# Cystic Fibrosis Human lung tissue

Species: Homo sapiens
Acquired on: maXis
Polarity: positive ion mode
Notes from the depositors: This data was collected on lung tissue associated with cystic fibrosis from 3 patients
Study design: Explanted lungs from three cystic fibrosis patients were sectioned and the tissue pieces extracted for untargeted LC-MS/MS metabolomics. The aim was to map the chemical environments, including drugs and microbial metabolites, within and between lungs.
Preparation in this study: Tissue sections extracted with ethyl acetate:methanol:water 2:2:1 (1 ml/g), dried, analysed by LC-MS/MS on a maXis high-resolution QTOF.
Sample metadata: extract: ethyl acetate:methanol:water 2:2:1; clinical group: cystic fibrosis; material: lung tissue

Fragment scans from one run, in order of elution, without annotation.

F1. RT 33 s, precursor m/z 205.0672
strong (>30%): 145.0493 205.0658
medium (5-30%): 129.0770 144.1031 203.0478 203.1483

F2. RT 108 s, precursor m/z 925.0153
strong (>30%): 922.0103
medium (5-30%): 923.0070
weak (<5%): 454.9238 565.9650 677.9911 678.9755 769.9807 789.9850 790.9954

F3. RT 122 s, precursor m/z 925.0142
strong (>30%): 922.0132 923.0104
weak (<5%): 677.9863 789.9943

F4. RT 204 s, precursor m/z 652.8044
strong (>30%): 652.8060
medium (5-30%): 129.1021 130.0837 130.0993 147.1127 201.0881 213.0856 226.1189 227.1172 244.1275 276.1532 314.1642 332.1265 344.1246 415.1602 516.2159 544.2059 567.2426

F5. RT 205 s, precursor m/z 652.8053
strong (>30%): 652.8041
medium (5-30%): 129.1021 130.0874 147.1136 197.0519 226.1149 227.0595 243.1293 244.1299 247.0684 284.1201 389.2459 390.2283 415.1642 416.1661 526.1921 544.2070 589.3189

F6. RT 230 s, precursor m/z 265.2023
strong (>30%): 244.1783 265.2020
medium (5-30%): 198.1545 206.1696 207.1595 235.1726
weak (<5%): 105.0682 110.0959 112.1122 119.0850 126.0902 147.1131 173.1317 205.1622 214.1657 215.1737 245.1803 256.1952

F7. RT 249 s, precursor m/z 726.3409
strong (>30%): 129.1025 726.3384
medium (5-30%): 130.1013 209.0929 226.1177 240.1331 244.1261 294.1797 344.1230 373.1679 415.1649 544.2119 723.8555 724.3539
weak (<5%): 213.0847 243.1281 258.1389 657.2917

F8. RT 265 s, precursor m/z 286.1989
strong (>30%): 286.2008
medium (5-30%): 227.1240 228.1302

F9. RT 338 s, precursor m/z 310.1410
strong (>30%): 148.1114 310.1390
medium (5-30%): 149.1128
weak (<5%): 117.0682

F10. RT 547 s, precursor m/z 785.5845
strong (>30%): 184.0720
medium (5-30%): 146.9829 781.5561 782.5656 783.5650

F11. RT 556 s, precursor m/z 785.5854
strong (>30%): 184.0720
medium (5-30%): 125.0017 146.9825 185.0790 781.5270 781.5656 782.5632 783.5652 785.5834

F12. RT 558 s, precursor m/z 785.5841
strong (>30%): 184.0714
medium (5-30%): 124.9978 146.9796 185.0760 781.5504 782.5666 783.5680 785.5853
weak (<5%): 780.5452

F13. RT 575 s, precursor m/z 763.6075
strong (>30%): 184.0719
medium (5-30%): 124.9971 185.0737 378.2761 759.5696 760.5684 761.5848

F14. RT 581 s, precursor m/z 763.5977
strong (>30%): 184.0723 759.5727
medium (5-30%): 185.0750 760.5744 761.5737 763.6060
weak (<5%): 125.0001

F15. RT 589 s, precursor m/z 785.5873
strong (>30%): 184.0724
medium (5-30%): 146.9799 185.0757 782.5641 785.5851
weak (<5%): 124.9995 781.5606 783.5642

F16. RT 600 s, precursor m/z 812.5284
strong (>30%): 184.0717
medium (5-30%): 146.9799 185.0728 186.0746 203.1762 627.5307 808.5745 809.5980 810.6010 812.5217

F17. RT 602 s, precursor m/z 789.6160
strong (>30%): 184.0708
medium (5-30%): 146.9790 185.0741 785.5885 786.5811 789.6144
weak (<5%): 124.9980 186.0788 649.5178 729.4865 780.5571 781.5455

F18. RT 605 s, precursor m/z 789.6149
strong (>30%): 184.0715
medium (5-30%): 146.9795 185.0738 463.2073 785.5847 786.5913 789.6061
weak (<5%): 125.0009 627.5363

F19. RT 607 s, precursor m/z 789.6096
strong (>30%): 184.0708
medium (5-30%): 124.9998 146.9795 185.0741 785.5786 786.5899 787.5881 789.6138
weak (<5%): 780.5576 787.6771

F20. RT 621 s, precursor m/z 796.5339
strong (>30%): 184.0713
medium (5-30%): 146.9840 185.0726 780.5381 781.5538 792.5919 793.5878 794.5986 796.5259

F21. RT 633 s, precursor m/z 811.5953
strong (>30%): 184.0723
medium (5-30%): 124.9982 146.9817 185.0752 751.5425 807.5574 808.5815 809.5886 811.6057
weak (<5%): 167.9769 604.5074 605.5533 624.5151 627.5222

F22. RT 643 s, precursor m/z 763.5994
strong (>30%): 184.0717
medium (5-30%): 125.0000 185.0743 186.0770 759.5694 760.5747 761.5764

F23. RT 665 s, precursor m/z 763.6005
strong (>30%): 184.0719
medium (5-30%): 185.0738 759.5684 760.5748 761.5779 763.6069
weak (<5%): 125.0008 577.5169

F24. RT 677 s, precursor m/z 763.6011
strong (>30%): 184.0717
medium (5-30%): 124.9992 185.0762 186.0762 759.5679 760.5653 763.5952
weak (<5%): 219.2127 742.5360 761.5663

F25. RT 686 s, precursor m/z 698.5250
strong (>30%): 184.0715
medium (5-30%): 124.9981 185.0722

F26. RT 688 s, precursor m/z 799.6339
strong (>30%): 184.0712
medium (5-30%): 146.9819 185.0756 186.0745 795.6138 796.5911 797.5268 797.5923 799.6454

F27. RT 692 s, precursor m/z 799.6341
strong (>30%): 184.0714
medium (5-30%): 185.0733 186.0755 795.6102 796.6077 797.6005
weak (<5%): 125.0034 799.6345

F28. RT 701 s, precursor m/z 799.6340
strong (>30%): 184.0712
medium (5-30%): 125.0003 185.0728 795.6065 796.6036 797.6029
weak (<5%): 186.0798 797.5355

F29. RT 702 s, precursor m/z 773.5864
strong (>30%): 184.0716
medium (5-30%): 124.9977 185.0746 186.0775 769.5816 770.5992 771.5836 773.5891
weak (<5%): 629.5342 630.5539 753.5856

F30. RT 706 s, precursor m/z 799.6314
strong (>30%): 184.0708 795.6013
medium (5-30%): 146.9830 185.0750 186.0751 794.5984 796.5358 796.6067 797.6124

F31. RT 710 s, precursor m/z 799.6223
strong (>30%): 184.0711 795.6069
medium (5-30%): 124.9985 185.0736 186.0727 796.6065 797.5368 797.6088
weak (<5%): 146.9800 167.9750 794.6077 796.5178

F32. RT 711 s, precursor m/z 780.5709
strong (>30%): 184.0712
medium (5-30%): 125.0002 778.5281 780.5637
weak (<5%): 337.2760 776.5485

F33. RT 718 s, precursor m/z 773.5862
strong (>30%): 184.0704
medium (5-30%): 185.0752 337.2730 769.5897 771.5999 773.5793
weak (<5%): 124.9993 770.5847 770.6143

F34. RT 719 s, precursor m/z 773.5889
strong (>30%): 184.0723
medium (5-30%): 185.0763 769.5926 770.5963 771.6058 773.5859
weak (<5%): 124.9963 164.0053 186.0798 337.2678

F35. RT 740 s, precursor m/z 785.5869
strong (>30%): 184.0716
medium (5-30%): 146.9818 185.0758 337.2770 339.2865 599.5031 600.5085 782.5649 783.5697
weak (<5%): 124.9988 203.1752 313.2651 367.2736 577.5413 781.5588 785.5881

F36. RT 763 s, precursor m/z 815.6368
strong (>30%): 184.0718
medium (5-30%): 185.0747 186.0752 625.5134 760.5951 811.5953 812.6129 813.5990
weak (<5%): 341.3004 761.5768 813.6309

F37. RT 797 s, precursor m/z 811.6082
strong (>30%): 184.0735
medium (5-30%): 125.0007 185.0758 807.5762 808.5768 811.6097
weak (<5%): 166.0668 186.0772 809.5847

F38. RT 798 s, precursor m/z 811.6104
strong (>30%): 184.0741
medium (5-30%): 125.0002 185.0761 811.6062
weak (<5%): 186.0771 807.5727 808.5776

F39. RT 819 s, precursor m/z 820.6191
strong (>30%): 184.0726
medium (5-30%): 146.9812 185.0741 195.0027 198.9740 341.3022 342.3059
weak (<5%): 125.0011 175.1117 216.9827 327.2247 465.2294 551.4924 627.5350 629.5444 760.5969 818.4738 820.6104

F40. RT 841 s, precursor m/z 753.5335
strong (>30%): 184.0725
medium (5-30%): 125.0000 146.9830 185.0794 386.2701 548.4741 577.5182 578.5121 749.5368 753.5364

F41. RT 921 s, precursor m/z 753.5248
strong (>30%): 184.0726
medium (5-30%): 146.9799 547.4636 551.5007
weak (<5%): 693.4534

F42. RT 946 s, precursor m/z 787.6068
strong (>30%): 184.0732
medium (5-30%): 185.0770 783.5748 787.6052
weak (<5%): 124.9994 784.5842 785.5851

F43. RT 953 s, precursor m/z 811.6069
strong (>30%): 184.0732
medium (5-30%): 185.0768 807.5841 808.5770 811.6091
weak (<5%): 124.9977 186.0793 756.5590 809.5861

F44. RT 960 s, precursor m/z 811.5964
strong (>30%): 184.0709
medium (5-30%): 124.9977 185.0725 807.5667 808.5781 809.5818 811.5927
weak (<5%): 186.0745

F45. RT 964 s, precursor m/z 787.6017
strong (>30%): 184.0721
medium (5-30%): 185.0746 783.5697 784.5693 787.6014
weak (<5%): 186.0782 785.5743

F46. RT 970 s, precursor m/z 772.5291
strong (>30%): 184.0715
medium (5-30%): 185.0727 770.5889
weak (<5%): 635.5328 769.5778

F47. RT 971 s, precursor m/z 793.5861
strong (>30%): 184.0706
medium (5-30%): 124.9979 146.9783 185.0735 186.0722 603.5297 621.4878 782.5613 783.5593 784.5771 790.5691 791.5693 793.5970
weak (<5%): 339.2846

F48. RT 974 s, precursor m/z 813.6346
strong (>30%): 184.0742
medium (5-30%): 125.0021 185.0752 809.5932 810.6035 811.6171 813.6279
weak (<5%): 166.0678 186.0806

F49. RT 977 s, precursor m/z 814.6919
strong (>30%): 184.0733
medium (5-30%): 125.0009 185.0767 186.0757 810.5964 811.6028 812.6195 814.6937

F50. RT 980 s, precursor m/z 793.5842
strong (>30%): 184.0703
medium (5-30%): 146.9803 185.0758 186.0756 603.5361 782.5659 783.5759 790.5637 791.5727 793.5958
weak (<5%): 339.2753 604.5323 784.5863

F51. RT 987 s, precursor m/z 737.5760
strong (>30%): 184.0730 734.5717
medium (5-30%): 185.0754 186.0780 733.5545 735.5745
weak (<5%): 125.0007

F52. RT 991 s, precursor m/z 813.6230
strong (>30%): 184.0738 809.5947
medium (5-30%): 185.0766 186.0784 810.6039 811.6092 813.6263
weak (<5%): 125.0020 808.5807

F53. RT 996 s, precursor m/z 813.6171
strong (>30%): 184.0727
medium (5-30%): 185.0751 186.0755 809.5905 810.5928 811.5949 813.6183

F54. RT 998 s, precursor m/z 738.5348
strong (>30%): 184.0699 734.5602 735.5636
medium (5-30%): 185.0721 736.5678
weak (<5%): 124.9974 186.0736

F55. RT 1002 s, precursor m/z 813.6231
strong (>30%): 184.0736
medium (5-30%): 185.0744 627.5350 628.5396 809.5912 810.6016 811.6145 813.6235
weak (<5%): 124.9997 186.0801 341.2995 629.5504

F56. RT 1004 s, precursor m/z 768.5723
strong (>30%): 184.0741
medium (5-30%): 125.0026 146.9794 166.0620 577.5268 578.5300 627.5424 754.5309 766.5747 768.5780

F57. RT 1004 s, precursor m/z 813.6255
strong (>30%): 184.0739
medium (5-30%): 185.0758 627.5333 809.5913 810.6018 811.6080 813.6201
weak (<5%): 124.9997 146.9839 186.0758 341.3116 628.5449 629.5418

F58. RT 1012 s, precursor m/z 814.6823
strong (>30%): 184.0726
medium (5-30%): 185.0724 627.5389 628.5397 810.5959 812.6138 814.6746
weak (<5%): 124.9974 145.1091 146.9835 341.3062 629.5428 758.5747 811.5850

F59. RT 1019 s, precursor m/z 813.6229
strong (>30%): 184.0721
medium (5-30%): 185.0736 627.5374 809.5886 810.5958 811.5984
weak (<5%): 125.0005 146.9857 203.1743 341.2996 628.5287 629.5518 758.5740 813.6216

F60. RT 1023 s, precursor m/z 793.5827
strong (>30%): 184.0723
medium (5-30%): 146.9806 185.0726 605.5500 606.5460 732.5558 782.5613 793.5925
weak (<5%): 733.5521 755.5291 780.5580 781.5588 790.5432

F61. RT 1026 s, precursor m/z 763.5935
strong (>30%): 184.0723 759.5735
medium (5-30%): 185.0755 760.5785 761.5847
weak (<5%): 125.0007 186.0760

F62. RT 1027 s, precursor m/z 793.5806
strong (>30%): 184.0728
medium (5-30%): 124.9994 146.9823 185.0722 605.5573 621.4948 732.5577 780.5480 782.5720 789.6713 790.5549
